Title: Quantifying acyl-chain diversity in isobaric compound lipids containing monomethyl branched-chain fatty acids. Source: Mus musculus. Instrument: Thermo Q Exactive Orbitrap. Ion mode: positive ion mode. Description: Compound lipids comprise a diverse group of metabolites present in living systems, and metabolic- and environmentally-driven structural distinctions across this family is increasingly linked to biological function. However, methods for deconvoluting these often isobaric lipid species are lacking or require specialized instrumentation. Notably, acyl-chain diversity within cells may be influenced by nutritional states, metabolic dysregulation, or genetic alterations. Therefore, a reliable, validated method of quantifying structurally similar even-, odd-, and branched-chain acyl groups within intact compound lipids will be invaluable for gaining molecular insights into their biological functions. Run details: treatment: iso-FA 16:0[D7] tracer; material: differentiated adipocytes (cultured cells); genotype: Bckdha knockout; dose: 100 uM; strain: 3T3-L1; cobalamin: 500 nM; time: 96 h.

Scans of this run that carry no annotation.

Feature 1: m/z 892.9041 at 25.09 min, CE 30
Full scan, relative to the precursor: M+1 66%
ions = [(74.0963,100),(102.1273,9)]

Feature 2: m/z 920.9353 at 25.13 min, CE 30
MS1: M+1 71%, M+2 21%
ions = [(102.1275,100)]

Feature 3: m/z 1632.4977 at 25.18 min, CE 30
ions = [(142.4075,7),(174.0439,10),(355.3376,11),(436.7845,13),(737.0339,14),(813.6920,99),(815.7953,18),(839.7165,23),(841.7950,100)]

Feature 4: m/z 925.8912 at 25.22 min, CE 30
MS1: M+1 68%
ions = [(88.1118,100)]

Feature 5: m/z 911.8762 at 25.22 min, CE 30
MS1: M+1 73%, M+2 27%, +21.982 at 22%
ions = [(74.0963,100)]

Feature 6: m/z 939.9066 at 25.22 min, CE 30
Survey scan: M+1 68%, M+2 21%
ions = [(102.1275,100)]

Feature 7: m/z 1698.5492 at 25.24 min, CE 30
ions = [(556.5325,4),(578.5156,7),(597.4860,8),(606.5420,8),(860.7624,100),(861.7694,74)]

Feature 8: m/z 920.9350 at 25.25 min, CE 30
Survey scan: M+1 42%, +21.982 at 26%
ions = [(92.0077,5),(102.1276,100)]

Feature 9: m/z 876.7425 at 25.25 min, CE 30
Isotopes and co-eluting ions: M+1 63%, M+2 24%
ions = [(74.0961,100),(92.0094,73),(361.9137,19),(367.8424,20)]

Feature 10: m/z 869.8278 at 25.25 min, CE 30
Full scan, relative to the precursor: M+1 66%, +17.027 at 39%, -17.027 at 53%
ions = [(92.0074,83),(103.1307,92),(128.9372,91),(143.8203,98),(157.1866,97),(769.1862,100),(794.8351,100)]

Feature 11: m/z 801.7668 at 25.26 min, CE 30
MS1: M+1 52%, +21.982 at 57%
ions = [(57.0698,61),(71.0854,64),(81.0697,59),(92.0070,57),(92.0119,80),(95.0852,69),(109.1008,75),(111.0505,37),(123.1160,44),(130.8671,36),(214.9025,37),(521.4523,86),(530.5163,100),(556.5275,88)]

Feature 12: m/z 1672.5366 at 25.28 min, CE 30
ions = [(440.9042,4),(556.5324,9),(571.4740,7),(575.5005,5),(578.5167,11),(579.5208,5),(597.4918,7),(606.5488,6),(834.7512,56),(835.7610,52),(860.7688,96),(861.7684,100),(1129.9386,5)]

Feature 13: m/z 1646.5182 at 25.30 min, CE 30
ions = [(549.4893,6),(557.5351,4),(558.5488,6),(571.4694,9),(572.4749,5),(578.5164,7),(580.5286,5),(834.6130,4),(834.7545,100),(835.7585,89)]

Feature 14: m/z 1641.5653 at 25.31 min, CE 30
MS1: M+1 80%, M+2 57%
ions = [(121.0999,4),(213.4114,4),(237.2213,7),(241.3375,4),(310.7079,5),(434.0303,6),(492.9572,5),(549.4886,100),(556.5310,88),(558.2476,6),(558.5478,74),(584.5632,11),(778.0850,6),(1127.7919,6)]

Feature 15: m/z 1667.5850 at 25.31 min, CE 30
ions = [(135.1160,18),(549.4883,61),(556.5335,100),(557.5309,39),(558.5482,50),(559.5524,20),(575.5031,66),(576.5037,32),(584.5666,53),(585.5646,42),(797.4772,18),(1074.8137,18),(1360.7791,19),(1433.1907,21)]

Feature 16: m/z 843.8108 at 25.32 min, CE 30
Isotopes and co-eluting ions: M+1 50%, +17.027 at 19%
ions = [(64.9077,35),(92.0116,100),(132.0611,41),(289.7842,45),(317.8041,50),(823.6503,55)]

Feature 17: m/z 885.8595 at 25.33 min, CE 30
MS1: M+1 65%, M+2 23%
ions = [(74.0963,100)]

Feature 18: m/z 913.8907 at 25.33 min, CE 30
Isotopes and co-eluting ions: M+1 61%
ions = [(102.1275,100)]

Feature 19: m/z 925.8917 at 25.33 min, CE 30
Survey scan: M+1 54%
ions = [(88.1118,100)]

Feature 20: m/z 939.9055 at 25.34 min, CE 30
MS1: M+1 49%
ions = [(102.1275,100)]

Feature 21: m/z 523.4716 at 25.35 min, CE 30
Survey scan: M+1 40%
ions = [(57.0700,88),(67.0541,23),(69.0699,30),(71.0854,100),(81.0698,49),(83.0857,31),(85.1010,59),(92.0095,26),(95.0852,76),(97.1013,19),(109.1009,37),(123.1170,23),(239.2354,10),(523.4670,70)]

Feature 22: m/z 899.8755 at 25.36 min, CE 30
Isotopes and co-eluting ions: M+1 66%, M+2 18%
ions = [(88.1118,100)]

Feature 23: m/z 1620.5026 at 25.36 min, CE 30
ions = [(173.7492,6),(196.7159,7),(203.7790,7),(231.3400,7),(242.5027,9),(277.9761,9),(399.5199,9),(558.5425,12),(580.5340,15),(808.7346,73),(809.7327,55),(834.7554,100),(835.7564,92),(1180.1235,12)]

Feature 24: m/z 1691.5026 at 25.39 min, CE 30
ions = [(134.5427,4),(214.8922,6),(455.1160,6),(597.4867,17),(682.6437,7),(696.1569,8),(724.2396,9),(834.7498,41),(879.7435,100),(1085.8948,7),(1215.4633,8)]

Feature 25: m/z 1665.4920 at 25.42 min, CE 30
ions = [(238.9831,9),(317.5333,10),(357.3787,10),(550.4873,12),(571.4689,15),(574.9901,11),(596.6493,12),(834.7445,64),(835.7549,58),(853.7218,100),(854.7321,99),(879.7388,15),(1222.6980,14),(1526.0287,13)]

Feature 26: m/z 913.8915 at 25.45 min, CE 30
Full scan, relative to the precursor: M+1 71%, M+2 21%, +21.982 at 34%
ions = [(74.0962,4),(102.1275,100)]

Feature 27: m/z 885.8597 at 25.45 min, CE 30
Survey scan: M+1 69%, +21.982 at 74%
ions = [(74.0963,100),(92.0111,4)]

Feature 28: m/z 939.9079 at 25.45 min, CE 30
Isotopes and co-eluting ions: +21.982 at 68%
ions = [(102.1275,100),(482.5192,4)]

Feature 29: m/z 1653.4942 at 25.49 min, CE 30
ions = [(121.1010,9),(135.1165,12),(237.2220,7),(265.2507,7),(546.4724,7),(549.4872,100),(550.4911,53),(551.5093,17),(552.5121,7),(575.5021,56),(576.5060,16),(577.5155,54),(578.5213,27),(1180.6185,7)]

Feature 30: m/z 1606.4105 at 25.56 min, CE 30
ions = [(157.5023,6),(264.6716,8),(522.1027,12),(530.0536,10),(545.4489,12),(571.4650,17),(572.4765,10),(801.6856,50),(802.7040,46),(827.7087,91),(828.7050,100),(1122.0673,10),(1300.8014,11),(1410.3746,12)]

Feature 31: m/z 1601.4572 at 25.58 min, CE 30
ions = [(123.1159,8),(126.5765,7),(131.8976,7),(239.2355,20),(354.3246,10),(496.1959,12),(523.4697,91),(549.4883,100),(551.5023,96),(579.7003,11),(615.7907,12),(722.9302,14),(859.1429,12),(904.7571,13)]

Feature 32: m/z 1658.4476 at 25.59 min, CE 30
ions = [(398.5743,8),(517.1030,9),(549.4938,10),(571.4660,14),(597.4812,13),(599.5016,9),(665.8271,8),(816.2126,8),(827.7079,51),(828.7097,48),(853.7238,100),(854.7252,77),(879.7388,8),(1399.1302,10)]

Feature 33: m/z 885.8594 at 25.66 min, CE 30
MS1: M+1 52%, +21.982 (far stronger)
ions = [(62.0605,17),(74.0964,43),(80.9478,54),(92.0086,100),(92.0131,25),(141.9475,19),(191.1852,18),(248.8286,22),(271.8871,23),(446.1372,23),(760.7971,22)]

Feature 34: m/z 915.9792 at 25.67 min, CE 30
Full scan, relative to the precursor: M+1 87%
ions = [(88.1118,100)]

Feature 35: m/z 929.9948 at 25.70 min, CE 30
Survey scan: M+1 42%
ions = [(85.1009,5),(102.1275,100)]

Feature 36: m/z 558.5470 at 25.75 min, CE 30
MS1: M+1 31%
ions = [(57.0700,79),(67.0548,28),(67.9743,26),(71.0854,42),(81.0698,75),(95.0857,66),(96.0920,25),(215.1714,30),(215.1925,24),(273.8593,27),(429.7442,33),(558.5427,100)]

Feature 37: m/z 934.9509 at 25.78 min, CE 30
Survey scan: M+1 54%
ions = [(88.1117,100)]

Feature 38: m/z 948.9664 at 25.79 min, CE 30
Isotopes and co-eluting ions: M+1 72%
ions = [(85.1010,6),(102.1275,100)]

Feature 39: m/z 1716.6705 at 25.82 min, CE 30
ions = [(584.5666,11),(585.5623,7),(587.5704,6),(606.5482,12),(607.5495,10),(863.2212,5),(869.8255,100),(870.8331,87),(951.3288,5),(991.8221,5),(1622.0762,5)]

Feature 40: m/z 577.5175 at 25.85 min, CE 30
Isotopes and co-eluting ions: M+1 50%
ions = [(57.0700,44),(67.0541,37),(69.0697,78),(71.0855,53),(81.0697,66),(83.0854,41),(95.0853,89),(97.1009,49),(109.1010,60),(121.1007,26),(123.1170,27),(265.2505,24),(446.6806,21),(577.5128,100)]

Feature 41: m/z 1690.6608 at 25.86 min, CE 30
ions = [(356.7879,7),(358.2240,7),(519.4969,8),(558.5449,11),(581.5312,10),(584.5673,13),(587.5733,10),(606.5432,21),(843.8137,70),(844.8223,44),(869.8275,100),(870.8338,85),(1191.7407,10),(1271.7126,10)]

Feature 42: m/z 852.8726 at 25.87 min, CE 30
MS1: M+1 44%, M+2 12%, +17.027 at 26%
ions = [(79.0539,47),(81.0698,57),(92.0075,100),(92.0125,55),(112.0752,48),(179.8836,54),(272.0532,56),(508.3046,66),(532.8438,58),(637.2231,67)]

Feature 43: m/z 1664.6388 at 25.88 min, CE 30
ions = [(558.5495,12),(559.5521,9),(565.5919,6),(580.5297,22),(581.5261,7),(587.5697,11),(694.7207,7),(777.0875,7),(832.1014,7),(843.8152,100),(844.6805,9),(844.8194,83),(976.1953,6),(1488.3011,8)]

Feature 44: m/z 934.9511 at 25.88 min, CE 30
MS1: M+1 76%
ions = [(88.1117,100)]

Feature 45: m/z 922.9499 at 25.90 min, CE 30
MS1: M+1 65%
ions = [(102.1275,100)]

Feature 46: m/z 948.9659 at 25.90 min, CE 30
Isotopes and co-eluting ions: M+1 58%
ions = [(102.1275,100)]

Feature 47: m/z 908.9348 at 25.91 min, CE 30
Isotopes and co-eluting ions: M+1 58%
ions = [(88.1117,100)]

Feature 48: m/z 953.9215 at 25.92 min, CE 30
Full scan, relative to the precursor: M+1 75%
ions = [(88.1117,100)]

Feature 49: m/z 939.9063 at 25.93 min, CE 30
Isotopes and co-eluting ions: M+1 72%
ions = [(74.0963,100)]

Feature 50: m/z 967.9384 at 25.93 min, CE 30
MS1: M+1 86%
ions = [(85.1010,5),(102.1275,100)]

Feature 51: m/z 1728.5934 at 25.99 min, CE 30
ions = [(252.0267,7),(289.5503,6),(423.3881,8),(471.9458,8),(584.5619,13),(603.5344,7),(606.5432,20),(616.3486,7),(625.5256,10),(862.7821,68),(863.7867,56),(888.7980,100),(889.8079,94),(1714.1962,11)]

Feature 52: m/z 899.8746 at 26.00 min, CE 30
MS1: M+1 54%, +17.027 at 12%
ions = [(88.1118,51),(92.0082,100),(195.9273,12),(248.2859,14),(471.8431,14),(696.3012,15),(733.1909,15)]

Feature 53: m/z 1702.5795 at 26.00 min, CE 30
ions = [(558.5497,7),(577.5206,5),(584.5568,4),(599.5001,9),(606.5432,7),(862.7837,100),(863.7841,74)]

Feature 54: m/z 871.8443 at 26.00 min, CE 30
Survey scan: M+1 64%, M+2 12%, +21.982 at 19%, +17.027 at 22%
ions = [(117.1292,64),(174.0987,71),(187.9694,67),(206.1586,72),(214.8644,93),(225.2722,80),(355.2041,81),(480.8055,79),(542.3342,74),(543.1933,100)]

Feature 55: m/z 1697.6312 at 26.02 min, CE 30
ions = [(146.2231,7),(162.4493,7),(176.3334,8),(272.2933,9),(485.0524,14),(558.5457,81),(577.5157,95),(584.5637,100),(723.6279,13),(770.8054,15),(1085.0132,15)]

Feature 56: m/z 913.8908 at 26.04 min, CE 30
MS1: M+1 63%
ions = [(74.0963,100)]

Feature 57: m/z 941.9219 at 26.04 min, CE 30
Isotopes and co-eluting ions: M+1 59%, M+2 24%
ions = [(102.1275,100)]

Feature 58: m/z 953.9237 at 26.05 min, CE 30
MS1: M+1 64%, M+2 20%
ions = [(88.1117,100)]

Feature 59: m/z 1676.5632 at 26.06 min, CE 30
ions = [(271.4194,7),(336.2525,6),(385.7683,6),(519.6436,7),(558.5432,9),(559.5510,7),(580.5239,15),(606.5490,8),(836.7637,56),(837.7709,59),(862.7857,100),(863.7837,85),(1024.4407,10),(1384.3121,11)]

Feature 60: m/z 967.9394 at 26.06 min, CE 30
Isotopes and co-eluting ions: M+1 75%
ions = [(92.0105,7),(102.1274,100)]

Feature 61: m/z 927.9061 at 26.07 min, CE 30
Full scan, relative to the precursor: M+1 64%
ions = [(88.1117,100)]

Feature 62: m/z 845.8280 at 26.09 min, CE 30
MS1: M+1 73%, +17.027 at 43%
ions = [(63.9998,22),(92.0076,100),(109.1008,29),(412.7842,25),(418.2614,27),(565.5886,60),(599.6598,27)]

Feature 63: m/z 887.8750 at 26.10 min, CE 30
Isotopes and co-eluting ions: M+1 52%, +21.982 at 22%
ions = [(74.0963,100)]

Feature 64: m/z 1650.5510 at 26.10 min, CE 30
ions = [(558.5452,12),(559.5518,5),(573.4821,7),(574.4933,5),(580.5292,11),(581.5319,8),(674.6975,4),(694.6653,5),(836.7672,100),(837.7697,82),(851.2982,4)]

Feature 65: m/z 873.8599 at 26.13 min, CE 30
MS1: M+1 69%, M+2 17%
ions = [(83.9182,52),(92.0065,94),(92.0124,100),(126.9546,54),(484.1322,73),(517.8049,60)]

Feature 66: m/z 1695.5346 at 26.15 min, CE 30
ions = [(174.0649,5),(194.3751,5),(577.5164,8),(599.4997,18),(600.5089,11),(625.5137,8),(676.3925,9),(836.7689,40),(837.7727,24),(881.7537,93),(882.7523,100)]

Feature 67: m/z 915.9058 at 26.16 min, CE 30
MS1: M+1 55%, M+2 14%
ions = [(102.1275,100)]

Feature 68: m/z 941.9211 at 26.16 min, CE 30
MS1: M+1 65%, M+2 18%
ions = [(102.1276,100)]

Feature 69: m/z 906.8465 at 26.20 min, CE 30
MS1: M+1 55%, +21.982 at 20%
ions = [(74.0963,100)]

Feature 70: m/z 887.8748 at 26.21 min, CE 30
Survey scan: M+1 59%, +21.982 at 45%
ions = [(74.0963,100),(92.0112,6)]

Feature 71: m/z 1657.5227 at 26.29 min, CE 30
ions = [(123.1165,5),(239.2370,10),(256.6270,5),(315.4798,4),(511.4515,6),(549.4890,8),(551.5030,100),(577.5161,61),(851.5522,6)]

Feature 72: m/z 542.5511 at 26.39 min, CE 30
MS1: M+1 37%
ions = [(57.0336,88),(57.0700,85),(58.0765,53),(60.0888,58),(69.0700,64),(71.0853,58),(74.1045,47),(83.0855,84),(85.1013,60),(92.0065,79),(92.0124,100),(97.1012,39),(248.0709,36),(415.1881,40)]

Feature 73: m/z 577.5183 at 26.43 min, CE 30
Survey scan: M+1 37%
ions = [(57.0699,72),(67.0541,50),(69.0698,58),(71.0855,73),(81.0698,84),(83.0852,57),(85.1010,43),(95.0852,100),(97.1010,35),(109.1010,54),(121.1011,24),(123.1164,26),(135.1161,29),(577.5108,89)]

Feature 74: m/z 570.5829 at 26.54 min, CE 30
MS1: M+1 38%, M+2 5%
ions = [(55.0542,53),(57.0334,72),(57.0700,100),(60.0888,90),(69.0697,95),(71.0853,60),(72.0916,46),(74.1042,68),(83.0855,84),(88.1202,32),(97.1009,65),(240.7845,35),(325.0091,32),(440.1537,36)]

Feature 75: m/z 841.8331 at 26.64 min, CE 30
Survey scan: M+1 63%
ions = [(67.9323,35),(67.9806,34),(71.0855,100),(83.0855,67),(85.1011,75),(106.9466,35),(167.8145,38),(226.8903,36),(542.5442,59),(544.5695,56),(696.3461,48)]

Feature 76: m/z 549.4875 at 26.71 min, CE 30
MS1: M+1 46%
ions = [(57.0699,89),(67.0541,54),(69.0697,46),(71.0853,69),(81.0698,71),(83.0853,59),(85.1010,57),(92.0086,46),(95.0852,100),(97.1010,49),(109.1013,47),(121.1007,34),(135.1162,36),(549.4812,95)]

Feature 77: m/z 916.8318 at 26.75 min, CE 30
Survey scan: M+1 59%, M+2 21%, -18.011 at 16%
ions = [(69.0698,17),(71.0857,15),(74.0963,19),(83.9020,14),(92.0111,47),(95.0852,27),(121.1015,14),(209.2156,14),(214.8272,15),(539.8746,15),(612.5913,17),(646.1441,17),(780.1276,17),(916.8229,100)]

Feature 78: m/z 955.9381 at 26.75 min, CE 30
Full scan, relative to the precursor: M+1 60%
ions = [(71.0855,4),(88.1117,100),(92.0066,6)]

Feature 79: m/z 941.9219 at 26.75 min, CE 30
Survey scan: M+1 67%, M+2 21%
ions = [(74.0963,100),(92.0111,15)]

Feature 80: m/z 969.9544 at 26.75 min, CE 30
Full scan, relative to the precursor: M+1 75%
ions = [(85.1009,5),(102.1275,100)]

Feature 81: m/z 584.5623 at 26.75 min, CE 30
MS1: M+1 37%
ions = [(67.0542,39),(69.0700,37),(81.0698,55),(83.0855,33),(86.8926,18),(92.0085,21),(93.0699,31),(95.0860,67),(96.0919,19),(97.1011,24),(102.9479,24),(121.1009,38),(214.8945,22),(584.5668,100)]

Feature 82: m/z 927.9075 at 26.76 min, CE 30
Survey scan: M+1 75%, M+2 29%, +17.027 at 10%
ions = [(92.0082,100),(92.0132,26),(160.0420,26),(277.2454,33),(393.8703,29),(778.1450,31)]

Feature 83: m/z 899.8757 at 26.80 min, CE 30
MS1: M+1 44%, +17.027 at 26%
ions = [(64.2292,63),(92.0095,83),(136.1840,68),(303.7657,92),(607.7750,100)]

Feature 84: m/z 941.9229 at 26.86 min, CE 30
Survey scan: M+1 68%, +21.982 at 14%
ions = [(74.0963,100),(92.0111,13)]

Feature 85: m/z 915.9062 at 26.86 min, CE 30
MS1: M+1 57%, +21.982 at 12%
ions = [(74.0963,100),(92.0099,10)]

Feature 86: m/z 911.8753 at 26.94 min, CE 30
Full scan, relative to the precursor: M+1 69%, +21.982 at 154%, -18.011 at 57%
ions = [(81.0698,88),(83.0851,59),(85.1010,41),(88.1117,63),(92.0112,42),(95.0853,100),(97.1009,55),(109.1010,68),(121.1006,50),(135.1168,62),(586.5779,42),(603.5303,56),(612.5918,65),(631.5588,58)]

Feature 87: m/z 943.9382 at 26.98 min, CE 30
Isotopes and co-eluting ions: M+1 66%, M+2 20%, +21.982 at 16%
ions = [(92.0069,7),(92.0116,5),(102.1275,100)]

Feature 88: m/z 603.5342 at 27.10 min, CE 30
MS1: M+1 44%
ions = [(55.0544,46),(67.0541,51),(69.0697,78),(81.0699,88),(83.0851,79),(93.0695,26),(95.0853,100),(97.1011,42),(109.1010,62),(111.1164,30),(121.1006,62),(135.1167,48),(265.2522,24),(603.5277,92)]

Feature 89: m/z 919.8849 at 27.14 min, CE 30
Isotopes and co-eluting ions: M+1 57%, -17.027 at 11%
ions = [(71.0855,100),(74.1044,55),(81.0698,38),(85.1013,43),(95.0857,62),(102.1280,28),(109.1013,32),(121.1006,26),(133.1030,29),(337.4016,26),(551.5173,33),(572.5977,73)]

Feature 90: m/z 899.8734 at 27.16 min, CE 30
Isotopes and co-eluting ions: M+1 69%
ions = [(81.0698,84),(88.1115,67),(95.0853,83),(97.1006,59),(103.0013,65),(380.7856,60),(411.4427,58),(482.4773,61),(523.2387,63),(591.5381,100),(599.2164,62),(790.5721,76)]

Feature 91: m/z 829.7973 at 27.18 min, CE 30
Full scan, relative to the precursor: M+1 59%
ions = [(88.9529,21),(92.0072,74),(92.0132,40),(95.0852,44),(129.0974,22),(209.7781,24),(390.3272,23),(437.8167,27),(522.5430,27),(544.6250,35),(549.4880,100),(556.5317,87),(558.5433,89)]
